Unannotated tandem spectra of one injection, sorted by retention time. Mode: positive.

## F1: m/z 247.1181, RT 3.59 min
142.0547 155
143.0626 171
153.0481 179
155.0639 229
157.0796 142
168.0733 388
183.0978 799
211.0945 999
229.1065 509
247.1180 475

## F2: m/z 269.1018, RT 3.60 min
93.0415 333
105.0435 589
119.0612 553
131.0626 481
145.0780 563
147.0934 338
159.0951 999
161.1102 403
187.0213 994
205.0328 702

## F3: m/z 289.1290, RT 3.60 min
143.0612 119
145.0788 158
147.0588 126
157.0789 110
189.0365 131
201.0379 146
225.0753 149
273.1334 270
287.1127 175
289.1284 999

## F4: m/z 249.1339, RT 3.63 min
105.0432 984
107.0592 437
119.0603 999
131.0611 701
133.0769 573
143.0620 409
145.0782 660
147.0938 402
159.0956 571
161.1117 405

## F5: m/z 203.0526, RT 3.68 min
119.0242 444
128.0376 44
129.0457 63
143.0267 64
157.0439 58
160.0309 609
161.0349 37
175.0556 999
176.0588 72
203.0527 44

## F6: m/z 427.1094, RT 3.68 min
143.0621 74
157.0798 82
225.0362 999
226.0392 157
283.0464 77
291.1169 83
309.1295 73
425.2076 78
425.2438 77
425.2796 66

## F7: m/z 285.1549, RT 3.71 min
105.0430 354
107.0601 271
117.0463 255
131.0616 327
133.0771 254
145.0788 336
159.0947 999
213.0736 245
267.0521 817
269.1017 495

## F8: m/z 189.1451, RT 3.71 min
91.0263 676
105.0434 999
107.0231 324
119.0613 472
128.0369 416
131.0254 370
131.0618 524
133.0773 481
145.0426 306
146.0509 308

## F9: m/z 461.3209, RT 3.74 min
109.0749 667
119.0610 546
123.0922 537
133.0779 522
157.0798 684
159.0955 910
185.1121 553
301.1700 520
425.2997 999
441.2961 585

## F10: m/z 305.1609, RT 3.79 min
105.0410 47
121.0747 34
143.0640 36
145.0791 41
199.0575 249
273.0631 140
273.1329 602
274.1348 68
287.1499 42
305.1614 999

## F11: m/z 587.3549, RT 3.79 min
273.1339 123
274.1348 23
291.1469 20
303.1439 37
305.1609 999
306.1649 206
307.1664 24
321.1566 132
322.1612 20
323.1725 19

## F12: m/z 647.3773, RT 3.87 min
221.1366 25
303.1455 30
335.1731 999
336.1768 179
337.1786 43
351.1657 24
365.1295 23
383.1420 34
405.1236 141
406.1264 24

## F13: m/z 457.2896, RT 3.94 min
121.0757 803
123.0921 883
139.0899 999
145.0786 865
157.0810 663
173.0766 708
185.1133 649
213.1102 639
421.2676 631
455.2350 876

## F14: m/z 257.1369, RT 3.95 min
91.0261 156
107.0597 155
157.0809 153
165.0498 140
166.0579 173
173.0383 127
191.0679 126
209.0772 141
239.0534 157
257.1369 999

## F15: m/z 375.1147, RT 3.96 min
312.1043 281
314.0826 219
329.1065 174
340.0998 999
341.1041 248
342.0799 218
357.1035 820
358.1095 578
359.1130 131
375.1147 470

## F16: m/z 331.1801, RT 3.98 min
171.0579 141
203.0887 819
215.0887 148
229.0696 999
257.0508 160
275.0795 289
285.0320 135
303.0409 174
321.0548 143
331.1796 180

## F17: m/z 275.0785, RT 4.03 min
173.0759 98
185.0772 54
186.0488 39
189.0363 38
201.0733 321
202.0771 38
214.0456 133
229.0700 999
230.0737 100
275.0781 49

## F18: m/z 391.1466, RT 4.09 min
135.0207 223
189.0355 210
199.0572 264
225.0749 229
312.1040 236
340.0995 479
357.1040 568
358.1100 456
375.1147 455
391.1465 999

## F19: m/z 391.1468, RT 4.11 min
135.0205 326
199.0578 276
225.0756 358
238.0859 280
312.1031 293
340.1017 390
357.1041 424
358.1120 320
375.1129 291
391.1469 999

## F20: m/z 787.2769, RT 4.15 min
213.0353 156
214.0397 23
365.1314 15
403.1091 49
404.1129 11
405.1244 999
406.1276 275
407.1303 41

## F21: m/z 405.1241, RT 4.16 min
157.0809 26
189.0362 75
213.0351 999
214.0391 158
215.0499 36
225.0739 45
241.0720 27
252.0984 35
403.1100 58
405.1241 729

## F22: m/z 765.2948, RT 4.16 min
305.1601 281
361.0982 814
365.1292 653
366.1306 240
383.1411 580
405.1241 999
481.2901 277
483.3055 534
484.3075 338
485.3229 806

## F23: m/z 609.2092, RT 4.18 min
213.0354 214
279.0874 100
390.1328 35
392.1206 36
403.1082 999
404.1113 230
405.1201 80
419.1406 53
421.1205 47
609.2092 296

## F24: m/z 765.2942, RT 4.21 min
177.0352 53
191.0521 238
231.0863 200
239.0917 97
257.1036 99
337.1344 175
365.1305 999
366.1340 261
383.1417 736
384.1451 200

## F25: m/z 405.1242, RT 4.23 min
191.0504 12
213.0356 250
214.0405 42
215.0455 8
252.0971 40
279.0873 18
280.0925 22
387.1127 9
403.1104 21
405.1241 999

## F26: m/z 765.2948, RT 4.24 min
191.0513 279
231.0864 175
239.0929 171
337.1354 208
365.1295 999
366.1332 297
383.1414 712
384.1467 194
405.1244 961
406.1273 251

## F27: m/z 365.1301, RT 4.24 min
119.0246 376
145.0424 373
161.0389 539
173.0403 520
191.0520 999
211.0585 472
229.0702 417
321.1371 569
328.1007 371
349.1342 906

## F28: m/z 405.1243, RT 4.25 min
175.0915 31
189.0349 19
191.0504 22
213.0351 323
214.0396 58
252.0979 40
279.0857 30
280.0939 23
403.1093 45
405.1239 999

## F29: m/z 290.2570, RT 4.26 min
88.0469 152
118.0609 130
119.0597 31
145.0786 42
159.0955 27
228.2179 23
242.2330 999
243.2373 133
272.2512 31
290.2569 369

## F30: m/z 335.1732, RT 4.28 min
151.0148 30
231.1209 11
243.1210 8
271.1165 28
275.1490 11
285.1331 11
303.1451 388
304.1491 52
305.1494 7
335.1727 999

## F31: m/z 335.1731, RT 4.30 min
105.0440 13
145.0789 12
151.0151 48
159.0956 13
231.1193 16
271.1176 36
275.1487 20
303.1452 458
304.1487 51
335.1729 999

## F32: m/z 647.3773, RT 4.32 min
239.0911 111
321.1567 175
333.1984 159
335.1724 999
336.1770 147
349.1905 435
385.0961 184
563.1349 110
609.2123 149
645.3653 117

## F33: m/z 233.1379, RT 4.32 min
91.0265 500
105.0434 617
119.0610 518
131.0618 999
143.0621 460
145.0418 509
145.0785 952
157.0793 584
159.0965 437
187.1286 410

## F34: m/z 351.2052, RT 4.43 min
119.0597 37
145.0786 44
157.0794 38
159.0957 38
185.1135 68
211.0762 172
227.0432 44
245.0562 52
349.1872 49
351.2048 999

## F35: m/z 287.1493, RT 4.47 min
131.0610 67
145.0419 205
145.0787 99
146.0472 65
159.0588 51
159.0948 67
187.1287 53
215.1261 217
216.1287 148
287.1488 999

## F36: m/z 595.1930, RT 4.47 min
213.0348 149
215.1268 102
279.0862 112
339.0753 220
349.1900 173
376.1202 264
404.1162 225
405.1237 369
406.1265 93
595.1926 999

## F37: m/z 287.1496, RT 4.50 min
105.0428 144
119.0604 129
131.0627 130
145.0797 122
146.0443 126
159.0966 192
183.0979 117
215.1277 139
257.0312 171
287.1501 999

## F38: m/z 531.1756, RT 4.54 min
105.0431 34
119.0606 167
135.0564 44
215.1257 44
277.0706 999
278.0739 193
279.0756 18
295.0799 20
529.2761 19
529.3134 32

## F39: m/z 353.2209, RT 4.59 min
211.0776 145
227.0423 66
273.1124 50
297.0813 67
299.0655 61
314.0828 72
325.0742 54
340.1019 536
342.0779 117
353.2216 999

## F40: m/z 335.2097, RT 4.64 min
147.0947 83
173.1145 89
185.1105 114
201.0393 77
215.1281 87
224.0601 84
241.0723 78
303.1443 117
305.0728 114
335.2089 999

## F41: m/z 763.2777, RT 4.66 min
211.0940 379
239.0910 999
240.0945 213
257.1027 462
344.0959 207
361.0974 569
381.1261 246
415.1073 286
429.1653 229
727.2579 331

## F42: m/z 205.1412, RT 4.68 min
81.0029 356
91.0271 298
105.0438 285
107.0589 461
119.0612 608
121.0779 405
145.0779 282
165.0500 999
166.0569 670
194.0529 325

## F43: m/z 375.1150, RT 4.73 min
314.0841 202
330.0790 76
339.0906 96
340.1000 999
341.1032 292
342.0794 253
356.0951 307
357.1019 439
358.1059 92
373.0977 76

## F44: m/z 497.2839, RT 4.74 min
104.0799 17
184.0538 69
185.0589 14
371.2108 363
372.2149 110
373.2193 18
387.2077 21
495.1342 17
495.2681 101
497.2839 999

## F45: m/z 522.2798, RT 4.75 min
88.0107 102
95.0575 48
98.9571 100
106.0234 52
154.9888 138
173.0009 143
263.2235 115
337.2642 999
338.2672 282
350.2599 141

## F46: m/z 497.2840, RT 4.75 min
120.9409 81
163.9868 86
184.0553 39
337.2637 284
371.2116 388
372.2151 110
387.2048 43
457.2263 125
495.2659 151
497.2838 999

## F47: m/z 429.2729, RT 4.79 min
131.0255 88
131.0617 111
145.0423 203
145.0788 88
159.0592 118
187.1295 277
197.1142 56
215.1263 999
216.1298 166
429.2722 52

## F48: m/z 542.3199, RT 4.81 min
86.0675 81
95.0579 48
146.9596 999
240.0855 42
337.2643 613
338.2678 151
359.2484 67
483.2442 551
484.2463 166
542.3203 236

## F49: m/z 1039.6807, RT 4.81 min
184.0542 999
337.2639 179
419.1407 115
478.2909 95
483.2519 116
520.3386 555
521.3434 157
523.1731 105
542.3206 524
543.3240 149

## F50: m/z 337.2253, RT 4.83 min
95.0577 131
97.0373 50
107.0615 49
119.0589 62
131.0594 53
136.9084 55
305.1035 50
319.2147 110
335.1754 118
337.2239 999

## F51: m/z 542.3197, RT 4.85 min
86.0678 38
104.0803 320
105.0834 29
146.9597 189
337.2642 132
338.2657 33
483.2441 999
484.2475 288
485.2508 45
542.3195 154

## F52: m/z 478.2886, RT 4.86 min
81.0406 121
93.0421 85
121.0752 74
133.0772 88
135.0938 74
213.0340 136
273.0614 81
306.2657 156
337.2637 999
338.2695 258

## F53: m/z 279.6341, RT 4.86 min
86.0683 129
104.0806 282
112.9653 333
124.9754 179
130.9773 153
136.9076 144
162.9251 145
184.0540 999
192.9400 127
240.0847 146

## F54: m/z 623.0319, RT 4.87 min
393.9638 184
413.9708 107
415.9662 129
455.9813 147
475.9909 210
477.9863 309
540.0040 919
541.0064 130
558.0165 320
623.0314 999

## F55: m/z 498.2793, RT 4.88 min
88.0109 70
98.9572 66
154.9886 157
173.0008 99
239.2219 46
243.0470 38
313.2630 999
314.2662 216
326.2589 113
393.2321 38

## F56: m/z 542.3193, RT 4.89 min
104.0807 292
243.0879 407
341.1295 549
481.1987 300
483.2441 999
484.2476 378
491.1821 457
509.1933 912
527.2053 381
542.3205 305

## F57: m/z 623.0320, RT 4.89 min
393.9639 186
413.9706 122
415.9675 121
455.9848 136
475.9876 182
477.9846 365
540.0051 881
541.0035 87
558.0155 265
623.0320 999

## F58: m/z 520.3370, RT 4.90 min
86.0676 42
104.0805 178
124.9752 65
184.0543 999
185.0580 64
213.0386 19
337.2634 33
339.2805 106
502.3266 38
520.3375 152

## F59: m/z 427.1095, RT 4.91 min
157.0807 106
159.0959 145
197.1152 115
215.1264 753
381.0635 143
396.0894 999
397.0930 360
407.1171 203
408.1175 99
427.1081 430

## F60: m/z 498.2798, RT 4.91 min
98.9571 99
154.9878 154
173.0007 115
184.0537 929
213.0368 105
313.2635 999
314.2655 206
423.1173 150
441.1318 76
495.3019 143

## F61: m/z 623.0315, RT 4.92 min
393.9639 183
413.9713 102
415.9659 126
455.9829 175
475.9902 197
477.9869 355
540.0041 839
541.0063 83
558.0132 247
623.0308 999

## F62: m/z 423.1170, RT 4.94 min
352.1016 44
367.1248 64
377.1105 53
378.1166 66
380.0970 91
395.1215 76
406.1134 999
407.1168 335
408.0941 114
423.1157 247

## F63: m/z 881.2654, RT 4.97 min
381.1047 183
409.2651 126
423.1183 396
439.1101 194
439.1446 119
441.1259 999
442.1352 298
443.1429 116
527.2964 132
589.1804 163

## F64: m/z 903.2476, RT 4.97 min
441.1291 168
461.2596 132
463.1115 841
463.2761 122
464.1151 315
465.2904 219
467.1438 999
468.1451 235
527.2968 405
605.1787 126

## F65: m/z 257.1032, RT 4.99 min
119.0238 121
145.0422 57
156.0719 81
169.0449 64
173.0398 999
174.0436 92
197.0409 69
201.0367 950
202.0409 77
239.0905 49

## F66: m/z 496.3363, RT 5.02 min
104.0808 230
124.9756 76
184.0540 999
185.0572 81
313.2648 64
337.2651 151
478.3249 48
493.2483 51
493.3003 48
496.3340 125

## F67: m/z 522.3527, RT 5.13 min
86.0673 50
104.0804 207
105.0841 17
124.9757 49
184.0543 999
185.0580 67
258.0958 17
339.2762 27
504.3383 42
522.3509 124

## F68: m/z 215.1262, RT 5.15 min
91.0256 230
115.0288 198
116.0363 156
131.0623 428
143.0629 160
145.0419 999
145.0784 305
157.0794 197
159.0603 175
215.1262 195

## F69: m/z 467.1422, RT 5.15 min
211.0188 231
213.0354 345
215.1264 50
276.0641 74
277.0713 59
279.0886 174
280.0903 61
464.2762 52
465.2922 588
467.1425 999

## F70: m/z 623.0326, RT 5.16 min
393.9621 163
455.9828 203
475.9886 150
477.9857 276
540.0043 863
558.0142 279
581.1569 151
609.1537 420
610.1608 127
623.0316 999

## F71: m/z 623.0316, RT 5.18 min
393.9631 169
415.9669 131
455.9822 162
475.9886 201
477.9858 295
540.0035 891
558.0157 307
567.1417 118
609.1536 271
623.0306 999

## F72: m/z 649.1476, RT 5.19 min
184.0535 215
239.0868 81
255.0858 105
335.1667 77
349.2291 96
397.0999 126
403.1098 100
507.3702 123
647.4080 110
649.1481 999

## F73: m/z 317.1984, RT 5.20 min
93.0416 49
109.0743 124
119.0598 90
133.0780 72
145.0820 75
149.0728 113
171.0641 55
269.0946 83
301.2028 53
317.1985 999

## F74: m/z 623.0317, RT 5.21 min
321.2299 126
393.9630 151
413.9695 118
415.9661 106
455.9823 134
475.9894 165
477.9849 371
540.0038 831
558.0137 256
623.0306 999

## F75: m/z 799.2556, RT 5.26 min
339.1672 112
340.0991 181
357.1028 765
358.1062 181
411.1145 999
412.1154 194
463.1042 134
464.1126 78
497.2821 453
498.2888 197

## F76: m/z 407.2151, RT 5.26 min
131.0619 80
147.0580 73
161.0754 88
173.0403 69
187.1291 340
191.0518 207
215.1263 180
217.1423 999
218.1456 195
407.2154 156

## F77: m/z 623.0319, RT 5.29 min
331.9442 103
393.9637 163
413.9698 107
415.9688 112
455.9823 157
475.9893 154
477.9859 329
540.0054 764
558.0145 253
623.0316 999

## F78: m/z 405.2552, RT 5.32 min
161.0746 67
187.1296 95
191.0530 112
215.1258 57
217.1417 355
218.1459 48
341.1992 999
342.2023 211
373.2263 208
405.2538 271

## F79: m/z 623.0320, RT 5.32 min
393.9648 175
413.9710 120
415.9666 99
455.9820 140
475.9882 175
477.9855 317
540.0043 912
541.0061 95
558.0155 295
623.0327 999

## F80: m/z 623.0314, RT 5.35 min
331.9434 84
393.9628 169
413.9715 107
415.9669 98
455.9811 110
475.9889 150
477.9858 329
540.0037 819
558.0138 270
623.0325 999

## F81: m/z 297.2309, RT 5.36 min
81.0398 84
93.0420 50
95.0581 185
109.0750 83
113.0339 37
121.0766 45
169.1384 267
183.1188 999
184.1226 95
251.2223 111

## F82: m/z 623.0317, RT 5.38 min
393.9633 199
413.9694 125
415.9650 126
455.9832 159
475.9902 154
477.9849 276
523.3544 150
540.0041 893
558.0149 289
623.0325 999

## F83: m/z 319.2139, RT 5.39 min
119.0588 50
133.0765 51
135.0559 117
147.0210 60
174.1213 47
201.0353 65
233.0841 63
233.1392 50
261.0742 46
319.2138 999

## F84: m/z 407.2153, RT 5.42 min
131.0616 82
147.0582 96
161.0752 120
173.0397 60
187.1291 335
191.0520 199
215.1261 211
217.1420 999
218.1458 218
407.2148 122

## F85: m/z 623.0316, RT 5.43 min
331.9452 96
393.9645 168
413.9703 164
455.9826 181
475.9866 195
477.9862 338
540.0048 937
541.0033 97
558.0147 323
623.0325 999

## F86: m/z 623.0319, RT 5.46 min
393.9627 175
413.9690 83
415.9676 101
455.9821 146
475.9877 152
477.9843 320
540.0043 843
541.0087 95
558.0145 283
623.0312 999

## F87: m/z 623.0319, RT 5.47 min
331.9435 110
393.9626 205
413.9713 141
415.9659 158
455.9825 155
475.9901 185
477.9828 324
540.0043 890
558.0161 301
623.0311 999

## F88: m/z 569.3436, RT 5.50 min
273.1336 139
274.1353 24
287.1486 53
288.1534 8
291.1481 7
305.1597 81
306.1646 16
537.3154 11
567.3436 7
569.3436 999

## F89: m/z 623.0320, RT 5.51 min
331.9421 74
393.9624 148
413.9708 92
415.9650 93
455.9815 127
475.9901 174
477.9853 263
540.0033 709
558.0153 255
623.0312 999

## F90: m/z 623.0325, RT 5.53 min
331.9437 120
393.9650 186
413.9688 109
415.9659 123
455.9826 206
475.9893 215
477.9867 356
540.0038 944
558.0159 308
623.0323 999

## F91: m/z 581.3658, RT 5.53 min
209.0974 46
215.1287 20
233.1359 19
271.1190 24
319.2125 22
333.2312 26
395.2321 192
396.2394 57
519.3638 41
581.3651 999

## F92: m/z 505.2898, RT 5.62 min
273.1331 132
274.1390 30
318.2314 7
328.2159 8
465.2899 16
467.3094 9
487.2774 12
502.3908 12
503.2787 12
505.2892 999

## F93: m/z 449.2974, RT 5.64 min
95.0567 24
128.9949 21
149.1104 13
157.0773 14
185.0606 18
200.0629 40
429.2747 14
431.2890 29
447.2827 116
449.2982 999

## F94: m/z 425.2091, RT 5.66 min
133.0795 131
145.0783 134
173.0737 91
195.1001 96
281.1230 346
365.1850 588
378.1160 208
380.0958 128
406.1146 160
425.2088 999

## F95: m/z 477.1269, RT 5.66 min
229.1043 137
325.2078 189
353.1992 248
354.2005 138
371.2118 562
428.0989 95
431.0784 130
446.1075 999
447.1111 242
477.1240 451

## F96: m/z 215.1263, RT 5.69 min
115.0279 180
129.0456 190
131.0614 584
143.0627 188
145.0421 999
145.0795 251
157.0789 297
159.0609 179
187.1296 253
215.1252 260

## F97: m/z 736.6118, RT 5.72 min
236.1343 88
456.3648 45
474.3761 352
475.3806 73
480.3646 44
481.2892 23
498.3755 124
499.3773 37
733.4841 46
736.6118 999

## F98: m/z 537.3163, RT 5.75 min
135.0923 36
255.0854 34
273.1320 75
287.1539 47
303.1490 127
305.1625 139
306.1673 63
363.1679 40
535.3083 78
537.3141 999

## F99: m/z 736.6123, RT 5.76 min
236.1341 152
456.3636 51
474.3747 308
475.3793 132
480.3669 60
498.3716 169
499.3784 65
599.5219 32
733.4786 48
736.6105 999

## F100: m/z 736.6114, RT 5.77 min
236.1338 89
456.3645 45
474.3748 385
475.3776 98
476.3855 31
480.3622 51
498.3769 104
499.3775 49
733.4715 37
736.6107 999

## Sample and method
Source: Heterobasidion occidentale
Instrument: impact HD
Extract: methanol
Material: mushroom fruiting body tissue
Setting: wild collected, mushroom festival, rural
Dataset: Mount Pisgah Mushrooms 2019 Samples
